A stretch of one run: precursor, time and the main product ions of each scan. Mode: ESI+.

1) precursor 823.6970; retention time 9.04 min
mz_values = [145.0967, 147.1200, 231.1366, 247.1362, 263.1252, 286.1800, 292.1638, 315.1229, 327.1674, 328.0788, 331.1974, 333.2071, 345.1675, 357.2447, 363.2853, 379.3000, 388.2993, 390.2952, 391.2599, 411.3231, 413.3015, 413.3837, 423.3416, 424.3444, 443.3016, 447.8822, 451.3708, 458.7261, 461.3204, 481.2934, 576.3701, 596.2881, 655.4147, 799.4520, 821.4657, 821.5211]
intensity_values = [10, 10, 10, 9, 9, 12, 10, 11, 10, 13, 10, 11, 12, 13, 12, 11, 10, 27, 10, 10, 9, 19, 100, 25, 17, 11, 10, 9, 45, 10, 10, 10, 10, 11, 14, 17]

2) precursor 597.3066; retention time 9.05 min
mz_values = [395.2263, 423.2193, 424.2201, 479.2379, 522.2939, 524.2792, 525.2759, 537.2803, 567.2832, 569.3052, 570.3070, 594.3385, 595.3279, 597.3066]
intensity_values = [2, 4, 2, 4, 2, 2, 2, 2, 4, 4, 2, 2, 66, 100]

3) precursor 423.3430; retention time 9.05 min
mz_values = [123.1160, 135.0840, 159.1128, 161.1266, 163.0677, 167.1365, 185.0972, 191.0529, 203.1848, 205.2041, 217.1072, 247.2145, 267.1830, 270.2466, 275.2263, 297.2276, 301.2040, 305.2104, 313.2052, 321.2651, 333.2821, 347.2909, 353.3040, 355.3176, 359.2339, 375.2863, 376.2874, 383.2955, 393.3062, 394.3252, 395.1973, 401.3221, 421.2321, 421.3272, 421.4632, 423.3448]
intensity_values = [10, 14, 11, 9, 9, 9, 10, 9, 9, 12, 9, 9, 11, 9, 9, 9, 10, 9, 24, 8, 9, 21, 20, 9, 9, 22, 24, 10, 11, 14, 9, 9, 10, 43, 9, 100]

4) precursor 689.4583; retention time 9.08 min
mz_values = [131.0843, 142.1557, 150.0679, 172.0900, 174.8556, 179.9079, 186.1005, 205.1557, 207.1389, 239.1451, 249.1115, 251.1828, 273.1468, 277.1647, 279.1930, 297.1521, 331.1491, 331.8607, 332.1633, 337.0769, 358.2275, 377.2100, 380.3321, 383.2137, 420.1830, 461.3389, 507.2734, 579.0686, 588.0500, 601.3723, 602.3752, 604.3935, 685.4374, 687.2625, 687.4484, 689.4579]
intensity_values = [8, 12, 9, 8, 9, 9, 8, 8, 10, 9, 9, 11, 12, 8, 14, 9, 15, 9, 13, 9, 8, 9, 8, 8, 9, 9, 9, 9, 9, 24, 18, 10, 12, 11, 32, 100]

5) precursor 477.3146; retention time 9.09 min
mz_values = [168.0616, 177.1343, 221.1300, 307.1852, 329.6961, 363.2135, 365.3141, 371.7446, 373.2251, 379.2826, 383.7789, 392.2708, 392.7874, 397.3100, 397.7456, 411.8407, 425.2879, 425.7974, 426.7978, 434.3026, 434.7927, 435.2911, 437.3015, 438.3060, 443.8102, 444.3009, 450.2613, 453.2588, 455.3113, 456.3055, 457.3201, 459.7927, 461.3689, 475.3240, 475.3702, 477.3204]
intensity_values = [5, 5, 4, 4, 5, 4, 5, 5, 5, 6, 5, 4, 4, 10, 5, 4, 13, 5, 4, 9, 11, 9, 100, 46, 4, 5, 5, 5, 26, 8, 6, 5, 10, 6, 8, 19]

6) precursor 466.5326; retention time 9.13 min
mz_values = [92.9732, 135.0791, 136.1152, 137.0572, 138.0645, 151.1154, 163.0669, 166.9973, 177.0910, 178.0968, 209.1399, 215.1843, 238.0286, 242.2797, 271.0943, 295.1547, 308.2984, 313.1730, 351.0417, 363.2583, 377.3214, 379.2802, 389.3035, 405.3866, 415.8159, 423.3131, 427.3646, 435.2995, 436.8098, 437.3299, 444.2917, 445.3680, 447.3416, 463.3703, 464.3755, 466.5316]
intensity_values = [4, 6, 4, 4, 6, 5, 4, 4, 8, 4, 4, 5, 4, 8, 4, 4, 4, 6, 5, 4, 4, 4, 6, 4, 5, 8, 7, 5, 5, 4, 5, 13, 8, 10, 15, 100]

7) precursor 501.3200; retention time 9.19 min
mz_values = [121.0284, 121.1028, 139.0760, 158.9630, 161.0208, 167.9225, 173.1310, 185.0948, 199.1090, 201.0516, 203.1057, 205.0790, 214.1557, 226.9550, 229.0208, 229.1534, 238.0909, 257.2105, 263.1678, 288.1875, 295.0394, 349.1957, 349.3259, 351.7257, 361.2518, 390.2614, 416.9748, 425.3441, 425.3769, 431.1681, 434.3576, 459.2983, 459.3625, 492.8230, 499.3392, 501.3249]
intensity_values = [55, 59, 40, 50, 35, 38, 85, 35, 35, 36, 38, 35, 59, 64, 35, 35, 47, 50, 42, 43, 50, 39, 37, 41, 44, 37, 44, 43, 41, 36, 43, 92, 38, 36, 73, 100]

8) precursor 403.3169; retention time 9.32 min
mz_values = [95.0852, 143.0877, 147.8382, 155.0833, 175.0770, 177.1292, 177.1672, 193.1884, 198.1923, 199.1455, 205.1212, 211.1545, 217.2014, 223.0452, 255.8384, 260.2513, 265.9713, 280.7820, 291.2636, 303.6898, 313.1269, 320.9588, 331.6981, 346.2155, 347.0195, 348.1550, 363.1988, 365.3095, 366.3264, 374.2822, 383.3336, 385.3188, 396.2907, 401.2332, 401.3391, 403.3185]
intensity_values = [4, 5, 4, 3, 4, 4, 5, 3, 3, 3, 4, 3, 4, 3, 3, 3, 3, 3, 3, 4, 4, 4, 3, 4, 3, 5, 3, 5, 4, 3, 17, 4, 4, 3, 19, 100]

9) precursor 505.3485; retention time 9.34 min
mz_values = [167.0338, 167.0699, 181.0874, 217.0547, 232.8925, 242.1186, 248.1515, 252.8831, 265.0438, 265.1669, 290.2794, 301.1631, 304.1756, 323.2629, 325.3453, 336.7851, 339.2881, 365.9312, 367.2954, 370.1681, 370.3279, 379.2797, 391.2550, 396.2511, 445.3661, 459.3054, 460.3123, 462.3362, 463.6810, 467.3397, 481.6596, 489.3872, 490.4112, 502.3224, 503.3683, 505.3496]
intensity_values = [2, 2, 2, 2, 5, 2, 3, 2, 2, 2, 2, 2, 2, 2, 2, 2, 4, 2, 3, 2, 4, 3, 2, 2, 3, 16, 7, 2, 2, 3, 3, 3, 3, 5, 8, 100]

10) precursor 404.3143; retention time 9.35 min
mz_values = [109.0952, 147.0865, 177.1319, 185.1300, 247.1586, 250.1559, 307.1472, 313.2748, 321.0836, 322.8157, 328.1516, 333.2877, 359.2194, 360.8849, 371.1927, 383.3289, 387.3593, 401.3316, 402.3113, 404.3142]
intensity_values = [11, 9, 8, 10, 8, 10, 8, 12, 9, 8, 12, 10, 8, 12, 9, 7, 13, 9, 10, 100]

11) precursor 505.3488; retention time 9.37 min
mz_values = [139.0709, 163.0726, 207.1444, 227.9612, 297.1518, 315.1227, 320.1883, 327.2572, 332.2448, 349.2096, 370.3269, 379.2857, 389.3089, 404.2696, 419.3190, 420.3157, 423.1660, 436.2986, 442.3030, 451.3384, 459.3045, 460.3065, 461.2957, 462.3992, 463.3172, 466.3322, 468.2769, 469.2422, 489.4014, 490.3945, 502.3372, 502.3827, 503.3289, 503.3613, 503.4190, 505.3486]
intensity_values = [4, 4, 4, 4, 4, 4, 4, 4, 5, 5, 5, 4, 4, 4, 5, 6, 4, 5, 5, 4, 13, 9, 4, 4, 5, 4, 4, 4, 5, 4, 5, 4, 10, 12, 5, 100]

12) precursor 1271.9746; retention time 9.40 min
mz_values = [439.3184, 440.3211, 441.3247, 457.3278, 458.3305, 855.6461, 856.6486, 857.6533]
intensity_values = [100, 37, 4, 12, 3, 38, 22, 6]

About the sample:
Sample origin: Cyanobacteria
Mass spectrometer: maXis
Preparation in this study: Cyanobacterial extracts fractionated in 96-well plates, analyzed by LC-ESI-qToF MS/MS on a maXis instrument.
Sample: method: LC-ESI-qToF MS/MS, maXis
Data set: Cyanobacteria
